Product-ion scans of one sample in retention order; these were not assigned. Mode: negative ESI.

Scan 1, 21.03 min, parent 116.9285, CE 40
100.9259 999

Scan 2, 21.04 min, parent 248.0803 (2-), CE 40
52.2840 46
52.3611 52
61.9881 194
67.9917 51
88.0375 44
126.6674 49
176.9937 101
184.0018 828
184.5040 132
191.0084 54
248.0799 999

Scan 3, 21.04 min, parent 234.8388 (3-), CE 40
190.8488 264
208.8595 53
220.1470 999

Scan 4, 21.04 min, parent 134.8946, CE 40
90.9236 41
134.8946 999

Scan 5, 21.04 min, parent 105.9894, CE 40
55.2958 286
55.3361 206
59.9964 835
76.5415 208
78.9591 999
95.9303 224

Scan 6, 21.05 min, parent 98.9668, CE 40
74.6741 999
91.1537 958

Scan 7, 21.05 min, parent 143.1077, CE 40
62.7899 260
91.4469 243
93.9034 292
99.9257 999
110.5720 273

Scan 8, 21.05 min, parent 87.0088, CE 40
54.8609 233
60.1677 241
61.3348 284
78.9590 999

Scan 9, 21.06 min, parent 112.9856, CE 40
56.8161 34
68.0085 38
68.9957 999
70.1196 38
86.2555 36

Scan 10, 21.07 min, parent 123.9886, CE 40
54.9390 746
62.8359 706
65.6117 882
86.2640 757
95.3141 920
105.0898 999
122.4796 728

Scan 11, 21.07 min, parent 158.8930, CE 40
59.0137 38
78.9590 40
92.9957 58
97.0658 51
113.0970 39
115.0768 56
141.8904 89
158.8931 999

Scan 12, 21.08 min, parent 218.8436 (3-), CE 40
54.7929 207
54.7964 216
116.9287 273
186.8538 999
201.8498 644
204.8644 406

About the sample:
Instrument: Thermo Q Exactive HF-X Orbitrap
Run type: pooled QC
Method: negative ion data-dependent MS/MS
Run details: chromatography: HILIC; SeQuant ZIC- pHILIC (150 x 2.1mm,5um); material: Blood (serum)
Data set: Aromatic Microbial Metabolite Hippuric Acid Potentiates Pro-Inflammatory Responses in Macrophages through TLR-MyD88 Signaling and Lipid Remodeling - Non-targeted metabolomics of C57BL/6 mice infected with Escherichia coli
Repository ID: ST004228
